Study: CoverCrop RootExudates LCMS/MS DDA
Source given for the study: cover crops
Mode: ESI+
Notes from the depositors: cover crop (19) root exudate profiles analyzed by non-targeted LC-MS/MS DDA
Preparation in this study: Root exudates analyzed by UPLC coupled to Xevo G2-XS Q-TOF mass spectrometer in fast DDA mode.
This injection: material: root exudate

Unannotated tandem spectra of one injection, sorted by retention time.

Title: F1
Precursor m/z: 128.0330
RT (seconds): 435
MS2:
76.0331 40
77.0375 50
78.0460 106
78.0518 52
101.0410 44
102.0461 1000
103.0492 113
126.0454 124

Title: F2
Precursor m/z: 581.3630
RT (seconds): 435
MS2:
95.0865 382
107.0837 299
109.0983 351
109.1046 309
133.1063 508
135.1181 479
149.1339 306
161.1295 259
173.1328 261
175.1482 584
177.1654 816
187.1471 526
189.1668 471
201.1593 271
201.1694 396
203.1803 1000
215.1828 675
217.1921 750
227.1753 358
227.1846 289
229.1942 522
241.1978 276
255.2103 272
257.2244 245
269.2313 233
283.2468 273
405.3530 777
417.2364 218

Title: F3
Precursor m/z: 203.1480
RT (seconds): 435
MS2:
67.0565 83
77.0416 160
81.0738 109
91.0573 161
93.0716 114
95.0873 130
105.0663 87
105.0721 158
105.0776 104
106.0757 96
107.0854 144
115.0546 69
119.0870 1000
120.0875 117
121.1051 140
130.0750 69
131.0839 125
132.1029 79
133.1007 634
133.1120 90
135.1197 172
145.1002 427
146.1113 76
147.1179 271
148.1313 83
159.1176 123
159.1263 84
161.1304 93

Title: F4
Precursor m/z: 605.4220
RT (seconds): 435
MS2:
71.0540 120
85.0327 188
121.1082 268
127.0399 126
129.0540 397
130.0581 154
135.1171 268
175.1461 138
187.1483 117
189.1578 129
191.1761 185
203.1799 283
215.1797 314
218.2080 132
245.0823 126
247.1933 154
261.2297 194
281.2388 132
297.2278 129
383.3592 114
423.3477 150
423.3658 1000
424.3610 203
441.3750 715
442.3786 593
464.2303 194
587.3016 124
605.4291 197

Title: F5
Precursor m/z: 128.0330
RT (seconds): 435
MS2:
76.0350 52
78.0486 212
102.0472 1000
126.0479 129

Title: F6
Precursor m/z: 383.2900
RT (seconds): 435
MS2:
86.0958 112
95.0846 248
105.0673 112
107.0850 312
109.1017 182
119.0842 218
121.0991 181
121.8777 124
123.1163 330
135.1226 172
149.1334 512
157.0954 804
157.1040 546
159.1152 110
161.1327 418
161.1388 164
163.1480 438
171.0770 151
175.1475 230
183.1159 145
189.1619 264
225.1599 1000
234.1324 136
271.2513 136
273.2269 110
343.1731 166
343.1938 118
365.3178 253

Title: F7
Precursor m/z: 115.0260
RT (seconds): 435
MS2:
65.0428 70
74.0180 79
75.0109 58
86.0198 62
89.0382 1000
90.0463 56

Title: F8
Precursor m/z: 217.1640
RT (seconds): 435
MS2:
67.0540 138
77.0399 147
91.0526 135
91.0578 101
93.0748 151
95.0855 209
103.0545 101
105.0701 715
105.0752 276
107.0865 488
109.1040 703
118.0746 184
119.0875 1000
120.0885 160
120.0978 175
121.0990 283
129.0637 117
133.1003 286
133.1073 508
135.1252 120
142.0853 203
147.1171 315
148.1256 107
161.1309 279
161.1406 135
162.1372 98
169.1002 267
203.0958 101

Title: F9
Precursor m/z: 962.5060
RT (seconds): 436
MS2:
129.0514 86
147.0647 115
441.3715 143
491.2401 158
645.2966 131
660.2801 232
660.7721 90
661.2914 72
720.9304 83
724.2923 85
724.3170 73
724.8171 94
733.2922 134
733.3199 366
733.8113 379
734.3143 198
735.4170 153
735.9086 99
793.4636 124
793.9528 89
808.4528 108
808.9424 195
816.4451 135
889.4722 686
889.9713 860
890.4708 298
890.9818 122
962.4971 1000

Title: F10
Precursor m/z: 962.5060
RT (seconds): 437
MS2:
129.0539 84
147.0672 52
441.3749 58
491.2501 56
491.7390 50
645.2950 50
660.2807 160
660.7819 136
720.4314 69
720.9216 48
724.3069 54
725.3142 51
733.3083 366
733.7891 64
733.8121 260
734.3163 87
735.9208 79
801.4418 55
808.4480 162
808.9428 173
816.4431 105
816.9341 141
817.4425 57
889.4697 407
889.9688 426
890.4709 314
890.9697 143
962.5007 1000

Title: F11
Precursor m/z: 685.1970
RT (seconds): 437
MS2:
105.0685 279
149.0157 291
225.0688 279
229.0539 477
265.1187 860
421.1034 1000
447.8171 279
462.1440 291
468.2759 314
498.1943 279
513.2062 686
513.6501 279
533.1503 326
551.3513 407
575.3441 279
580.0724 407
588.3538 442
592.3394 326
606.3680 907
615.6245 407
619.8585 628
627.1595 349
628.1768 291
632.0638 616
641.8370 291
660.2037 326
662.7731 337
667.2249 569

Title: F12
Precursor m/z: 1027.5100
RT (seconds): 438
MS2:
421.3475 209
508.3549 44
525.3578 220
526.3599 40
579.3810 44
683.3843 107
981.4741 1000
982.4618 230
982.4958 404

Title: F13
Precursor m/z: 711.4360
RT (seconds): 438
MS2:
160.0571 262
203.0890 345
293.1442 262
301.1395 322
413.2514 274
414.2109 274
415.2169 1000
476.2345 405
491.3521 262
505.2945 441
522.3440 452
532.8791 262
554.2440 262
578.7809 512
587.3425 286
606.9464 286
616.7734 262
619.1860 441
633.4297 429
647.4319 786
663.3783 345
667.4059 298
668.3660 572
685.2133 274
693.3854 845
695.4338 357
699.3558 464
703.4086 441

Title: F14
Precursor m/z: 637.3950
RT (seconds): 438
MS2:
129.0542 569
173.0840 914
195.1762 431
240.1258 431
257.1573 569
257.1704 517
263.1165 448
323.1495 569
397.3141 500
416.0413 621
429.1101 586
436.2012 552
439.2182 431
439.2367 621
450.3469 465
453.1633 431
470.2919 845
492.2711 431
508.2368 983
526.3055 569
538.1301 621
553.2283 1000
569.3513 535
570.7523 897
575.2637 707
594.2786 603
611.3350 535
620.3750 517

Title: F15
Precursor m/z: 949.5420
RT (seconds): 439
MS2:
298.1421 11
312.1577 9
369.2199 9
385.2052 11
427.3650 10
428.3923 14
524.0153 9
545.1234 9
573.2779 9
585.3979 10
644.3445 11
678.4979 10
690.7342 9
778.4319 20
859.6853 11
863.3953 12
869.3944 10
869.5424 9
878.5793 9
889.9777 10
896.2159 13
914.2305 19
916.2180 10
922.4821 9
932.5343 11
943.1868 10
944.3706 13
949.5321 1000

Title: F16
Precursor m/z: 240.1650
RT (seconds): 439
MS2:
111.0433 1000
128.1441 45
130.1543 151
130.1615 541
131.1634 60

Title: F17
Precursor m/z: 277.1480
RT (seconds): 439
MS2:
179.1081 411
235.1696 1000
236.1743 119

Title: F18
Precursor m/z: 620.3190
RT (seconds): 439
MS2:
133.0929 203
191.0769 239
268.1386 190
281.0020 239
312.1593 203
441.3535 252
470.2827 313
475.7656 233
481.0860 258
491.2400 590
491.7791 1000
496.3613 276
512.1893 258
514.2764 282
525.2710 712
548.4609 613
560.1946 221
588.5551 233
593.7203 221
603.7385 190
610.8017 190
611.3480 209
611.8739 203

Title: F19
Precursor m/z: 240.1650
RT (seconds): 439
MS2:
111.0440 1000
128.1395 44
128.1452 93
130.1568 315
130.1632 432
131.1639 54

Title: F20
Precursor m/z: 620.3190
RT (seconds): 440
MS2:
99.0442 464
128.1031 405
143.1100 571
215.1358 464
234.0941 393
246.1221 500
271.0601 560
287.1330 393
289.1627 762
397.2026 726
404.2180 393
407.1014 548
426.1453 583
469.2851 619
479.8075 583
497.0701 476
518.8595 988
535.1900 488
535.3121 500
538.1273 607
562.8257 560
572.3376 476
577.3335 607
579.2924 619
585.2927 405
603.3065 964
603.4658 488
611.3278 1000

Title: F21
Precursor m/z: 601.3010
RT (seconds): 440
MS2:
131.0760 337
134.0964 368
157.0112 337
177.1217 316
184.0759 347
188.0110 316
225.1420 421
234.1091 337
238.1735 347
261.1549 768
281.1840 432
288.2032 779
297.1573 453
310.9642 463
351.1836 737
374.1231 326
377.1950 326
404.7689 347
476.0709 390
491.2498 326
525.3199 347
542.4206 432
543.2928 674
572.2830 835
572.8132 1000
592.3071 421
592.3374 600
592.9156 379

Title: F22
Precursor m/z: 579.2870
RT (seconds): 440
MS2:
133.0900 629
166.0936 835
212.0748 475
221.1164 423
225.1098 526
243.0923 340
243.1078 309
256.1257 299
262.1819 743
288.2407 402
323.1247 299
323.2321 330
337.1690 351
352.2405 289
355.1905 413
361.7762 361
367.1974 650
403.2106 475
419.6949 289
431.2566 423
445.7099 340
480.9360 361
498.2124 464
499.7536 361
501.8519 1000
550.7842 433
561.2350 402
570.8054 299

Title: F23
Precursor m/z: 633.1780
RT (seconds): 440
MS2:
75.0484 293
115.0733 391
239.0599 804
250.0749 283
271.0623 283
283.2151 565
297.1125 359
414.6653 641
429.1933 283
462.0120 359
472.2406 435
482.0762 283
482.3831 293
485.1742 695
515.2640 337
516.1804 1000
533.3912 413
545.2047 380
553.9952 326
573.2152 489
577.2327 283
584.5096 457
589.2836 543
611.8211 620
613.0152 348
613.9127 337
618.5838 391
621.2133 304

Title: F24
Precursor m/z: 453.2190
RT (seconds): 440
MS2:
108.0894 104
115.0771 73
121.1065 76
132.0958 70
153.0935 124
166.1272 87
167.0948 107
173.1011 68
215.0548 76
232.1405 79
241.0995 96
249.1794 93
279.2501 96
281.2219 73
312.0840 70
327.1254 93
328.0869 70
341.2071 82
369.1833 65
371.2364 79
381.1597 126
404.6923 76
408.2520 68
408.6742 87
412.2560 93
435.3362 70
436.1600 68
453.2158 1000

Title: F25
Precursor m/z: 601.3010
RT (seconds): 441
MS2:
109.1118 237
151.0732 229
205.1278 576
221.1283 449
221.1433 390
231.1109 280
247.1000 229
262.1839 779
296.1748 288
355.1452 237
392.1104 246
466.3018 229
487.8869 339
509.4877 288
528.2401 254
537.3483 339
547.2330 297
555.3464 313
565.3495 330
566.4318 390
572.2971 1000
572.7964 415
583.2044 305
583.3380 229
584.3817 381
591.0110 220
592.3372 415
593.3293 483

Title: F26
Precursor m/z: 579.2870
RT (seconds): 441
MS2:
87.0421 644
141.0206 525
175.1056 610
227.0942 475
259.1516 424
310.6648 746
317.0864 525
320.1714 779
333.1836 576
333.2165 427
402.1404 458
407.7394 525
411.2505 441
440.8604 576
441.7309 542
444.5393 695
457.9785 1000
488.0375 509
491.2685 729
511.1614 475
522.2272 491
526.2718 441
535.2836 593
539.2748 525
541.2847 458
547.8662 475
550.7863 712
570.3178 847

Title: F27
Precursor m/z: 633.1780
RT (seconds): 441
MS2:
73.0311 630
149.0269 815
173.1069 611
177.0654 574
214.1229 519
301.1657 519
330.2617 537
360.1616 611
375.7698 611
395.1897 482
414.2816 611
419.8247 519
440.2377 778
445.1182 500
465.9489 982
482.2842 556
490.2314 537
531.5531 667
536.3180 945
551.3500 500
555.2966 500
568.8856 500
569.8136 945
573.3160 556
585.4540 1000
598.2657 537
601.4083 537
609.8073 593

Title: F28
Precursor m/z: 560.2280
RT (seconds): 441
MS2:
89.0606 278
133.0873 288
149.0931 125
222.1569 125
226.2238 139
230.1358 374
240.9769 216
245.1433 120
265.1051 1000
266.1209 130
272.0165 206
274.1030 120
300.2436 125
396.8189 139
400.1815 163
417.1374 163
420.1221 144
499.3195 278
503.2791 230
513.3073 206
516.4004 125
519.2372 192
522.4176 168
531.7915 345
532.2983 125
541.2880 149
551.4418 173
552.2697 389

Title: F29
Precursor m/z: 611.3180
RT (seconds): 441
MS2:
89.0629 763
149.0881 485
149.0981 397
163.0490 618
177.1210 441
187.0976 382
188.1379 412
260.2268 559
341.1698 661
360.1830 559
361.2128 618
373.7212 412
396.4768 676
425.1599 588
444.2302 397
449.1817 1000
454.2413 470
464.4432 735
526.2579 382
541.2942 368
547.7818 588
551.7897 735
576.2107 368
579.3217 368
592.6509 485
594.3349 544
597.3186 573
603.4136 573

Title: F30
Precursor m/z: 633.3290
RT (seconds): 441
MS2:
147.0954 434
173.0962 461
195.1062 382
217.1020 750
294.1302 342
307.7453 737
308.1302 355
311.2440 448
336.2314 1000
455.3942 698
488.2862 566
489.2087 382
493.2820 527
496.2480 382
515.1367 395
522.2982 579
536.6540 434
547.6916 329
551.3037 365
551.3240 579
552.0936 500
562.3132 329
572.3870 421
575.3632 329
590.3707 342
611.8296 448
615.3214 671
624.3267 500

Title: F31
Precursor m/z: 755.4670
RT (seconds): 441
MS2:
171.1122 18
188.1808 11
281.0774 11
322.1666 11
327.1725 19
351.2566 14
397.2278 15
427.1815 10
437.0733 12
444.1697 11
457.6859 11
462.9232 13
497.2473 15
516.1450 13
583.7902 15
623.0749 17
625.6781 17
632.3097 15
632.4478 30
660.8120 11
668.3450 11
709.1951 15
713.3600 17
725.2699 11
727.1025 11
732.3459 21
738.4308 12
755.4758 1000

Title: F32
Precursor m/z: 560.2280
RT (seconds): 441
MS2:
132.1061 208
133.0974 302
134.0996 141
198.1301 125
207.0587 198
207.0759 323
212.1250 135
229.1264 130
264.1198 198
265.1058 1000
271.1611 141
272.1662 167
276.1577 172
283.2316 146
296.1466 151
363.6799 276
366.9291 130
373.2363 167
395.1869 156
401.1692 182
409.1894 177
420.7827 229
437.2436 172
531.7913 130
532.2805 208
542.3096 161
551.7991 135
555.5355 130

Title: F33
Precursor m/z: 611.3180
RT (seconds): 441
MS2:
69.0425 40
133.0935 35
152.0785 39
203.1044 27
212.1615 37
239.1287 26
253.1846 55
285.0749 39
375.0023 30
385.0633 26
397.1729 32
420.9668 29
425.2023 51
463.1059 26
492.7985 35
514.5735 29
528.7369 35
530.2870 53
531.2679 36
533.1897 61
544.1600 37
556.4425 28
567.0601 39
572.6331 55
573.4566 27
584.2860 25
603.3228 34
611.3260 1000

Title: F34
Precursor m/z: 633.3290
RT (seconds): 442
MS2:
75.0442 19
95.0859 17
115.0731 19
118.1016 42
144.0722 19
161.0971 22
191.1391 34
202.1010 23
279.1123 20
308.2210 35
313.1323 17
319.1761 20
362.0971 22
365.1388 17
434.2138 18
462.1921 19
485.1759 49
491.7245 18
535.3069 31
538.3111 31
551.2355 20
565.6556 18
567.7838 56
578.0786 19
587.3205 18
614.8038 19
622.5997 18
633.3375 1000

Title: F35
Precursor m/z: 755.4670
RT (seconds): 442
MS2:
147.1087 440
152.1122 627
265.1188 333
281.1315 320
282.1296 667
283.1377 720
322.1996 1000
363.6618 480
398.2023 373
454.2525 347
490.2205 520
527.2598 320
540.2082 413
545.2778 866
572.2830 613
574.2839 480
586.7937 746
588.3291 320
621.9828 400
631.1668 333
646.7375 333
671.7521 480
680.2115 440
699.2156 320
726.3883 440
738.3862 360
740.3513 680
750.2877 467

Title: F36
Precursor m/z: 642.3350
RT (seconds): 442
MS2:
89.0566 436
100.0846 309
133.1011 447
185.1418 287
193.1141 415
249.1439 330
252.1177 298
259.1412 457
265.0309 351
300.0841 415
348.7414 383
427.2247 777
472.2270 394
509.3595 309
519.2833 383
545.3220 383
561.1429 330
561.2782 659
570.3665 330
601.1042 457
607.3049 426
609.8302 819
613.3274 404
617.3578 1000
629.8476 330
630.3591 340
630.6836 351
632.4833 404

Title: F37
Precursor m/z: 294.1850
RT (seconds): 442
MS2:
79.0579 268
81.0750 449
91.0565 205
95.0934 260
99.0426 299
105.0694 291
107.0907 1000
109.0635 362
122.0334 260
123.1149 220
137.0576 323
147.1160 291
157.0710 441
159.1148 362
161.0919 236
167.0424 260
168.0989 276
191.0496 638
210.1308 394
222.1284 236
223.1400 283
236.1453 220
237.1549 291
249.0780 291
254.1956 331
266.1483 257
276.1731 315
280.0393 417

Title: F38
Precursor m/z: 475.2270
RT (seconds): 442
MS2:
133.0884 270
191.1209 966
200.0529 281
219.1833 281
237.1532 292
237.1687 371
239.9352 303
267.0898 360
291.1659 360
299.8962 292
300.1645 303
325.0249 371
339.1930 326
349.1916 1000
353.0090 292
361.2035 550
361.6746 416
393.2640 483
404.1683 303
413.2762 371
415.2183 303
429.1369 281
434.3217 303
457.0047 371
457.2903 652
458.2027 281
464.0551 393
468.3556 584

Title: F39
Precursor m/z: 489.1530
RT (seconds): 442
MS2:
149.0236 308
189.0541 351
190.0603 47
207.0656 1000
265.1066 761
266.1090 48
266.1244 44
297.0395 278
355.0779 243
356.0845 68
375.1660 49
413.1235 174
414.1287 44
438.1508 61
471.1584 49
471.1729 53
473.1436 62

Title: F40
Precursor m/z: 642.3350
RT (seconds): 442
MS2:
86.0640 412
133.0837 500
169.0542 600
188.1026 425
221.1223 912
265.0938 650
265.1122 713
293.2113 375
309.2001 375
315.1256 525
364.1782 787
419.2122 375
429.1291 375
436.2912 487
440.2587 1000
453.2339 600
485.3635 387
492.2799 487
500.9604 400
551.9739 412
557.1358 412
561.0791 387
590.8152 450
594.2565 475
605.3275 512
606.0443 375
620.8725 625
634.8204 525

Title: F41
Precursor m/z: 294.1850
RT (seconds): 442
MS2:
69.0445 242
96.9987 561
99.0453 231
108.0554 253
121.0629 242
138.0472 275
149.1339 286
151.0757 319
155.1381 231
171.1128 286
191.1483 1000
197.0972 275
197.1135 242
198.1362 516
199.1290 308
209.0895 253
209.1241 253
211.1154 418
221.1117 242
233.1004 505
239.1844 275
249.1503 253
252.1934 242
253.1544 308
254.1669 286
267.0811 549
275.1283 418
289.1396 253

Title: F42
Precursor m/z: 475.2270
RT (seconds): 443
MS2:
114.0894 1000
128.0724 833
149.0238 556
151.0114 463
155.0938 815
161.1163 463
181.0556 444
191.0583 574
228.0918 500
233.1196 574
269.0547 852
298.1790 685
317.8250 481
319.1149 481
339.6617 500
356.2798 518
373.2361 481
376.2653 629
389.0683 500
393.2209 611
394.2095 685
400.0354 500
414.3270 611
415.1554 518
415.2167 481
419.1804 518
428.2818 759
457.3445 537

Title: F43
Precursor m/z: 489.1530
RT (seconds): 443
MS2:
149.0187 239
149.0258 182
150.0237 41
171.0573 43
189.0529 359
189.0606 167
207.0644 910
247.0982 206
265.1082 1000
265.1296 97
265.1509 43
266.1112 185
293.0870 67
297.0419 225
298.0431 49
339.0832 45
355.0763 510
355.0952 221
413.1163 60
413.1323 207
413.1715 81
429.1202 156
429.1859 41
443.2153 54
471.1585 79
471.2997 76
472.1700 43
473.1519 244

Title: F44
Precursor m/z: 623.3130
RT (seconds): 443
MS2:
179.0347 347
207.0638 590
297.2573 405
305.1225 509
311.1411 382
321.1135 624
346.1980 810
376.1814 324
399.1807 682
410.3763 324
455.2444 324
481.2735 486
516.2827 694
531.9574 324
535.2960 382
535.7047 439
560.3543 416
577.2871 312
591.3309 439
594.3159 1000
605.2833 301
605.8093 405
605.8313 312
614.3183 451
614.7880 382
615.3254 520

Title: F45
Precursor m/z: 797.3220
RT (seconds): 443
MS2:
141.0184 63
145.0514 75
163.0601 88
203.1786 46
405.3577 50
423.3624 656
424.3551 95
441.3740 1000
442.3782 317
581.3764 48
599.3765 52
599.4006 172
600.4003 60
797.3217 509

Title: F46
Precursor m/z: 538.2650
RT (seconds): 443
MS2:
64.9796 192
159.0702 205
207.0637 271
208.0715 199
220.1841 218
242.1684 238
265.1109 1000
266.1038 285
266.1226 510
271.1010 185
293.0356 238
301.1357 199
329.0757 179
360.1724 377
365.1882 218
366.1807 212
374.1638 245
388.9001 199
396.6617 391
402.1676 271
404.1657 179
451.9289 205
457.2307 225
465.1812 212
480.1007 185
521.3194 252
522.2568 185
530.2966 344

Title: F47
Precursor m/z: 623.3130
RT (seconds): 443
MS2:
89.0607 802
133.0853 513
179.1109 500
210.0891 592
219.0583 500
221.1342 395
243.1151 434
248.1275 447
263.1299 382
325.1673 474
338.2794 382
365.1042 605
372.1965 447
416.2124 421
424.0187 368
433.1411 447
434.2337 447
445.1008 513
447.1182 421
475.2821 868
489.7357 1000
496.2732 395
529.5882 382
564.8547 368
585.2936 881
597.8441 395
598.8707 382
614.3251 625

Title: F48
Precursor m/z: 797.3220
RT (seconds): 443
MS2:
141.0186 62
163.0609 114
203.1823 43
217.1976 46
405.3531 59
423.3615 797
424.3656 190
441.3716 1000
442.3769 221
599.3948 269
797.3271 71

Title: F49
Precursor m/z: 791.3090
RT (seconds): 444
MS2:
89.0597 32
115.0835 14
133.0897 10
174.1424 11
265.1123 14
277.2040 22
342.0993 14
366.3144 11
384.2359 11
394.4130 11
423.3597 15
426.4357 14
446.4177 11
447.3095 30
460.2162 10
485.2147 13
497.6608 12
513.3271 30
527.2535 35
608.1920 11
614.5056 11
636.5471 12
646.9330 12
663.1780 12
718.2759 13
733.3890 10
783.3830 11
791.3156 1000

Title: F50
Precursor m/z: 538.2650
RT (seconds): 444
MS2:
87.0475 197
97.0652 158
148.0454 175
163.1495 235
178.0964 186
201.1586 202
205.1774 246
207.0685 164
257.1232 186
263.8677 202
265.1073 1000
298.3618 153
327.1781 158
360.1662 197
362.8499 148
380.2172 164
396.1569 219
415.2474 158
419.2045 153
421.2687 158
483.2258 191
494.7908 224
498.2367 169
519.2731 164
520.3901 191
521.3439 230
529.2723 252
538.2644 941

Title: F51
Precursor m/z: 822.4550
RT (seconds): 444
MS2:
818.0356 8
822.4567 1000
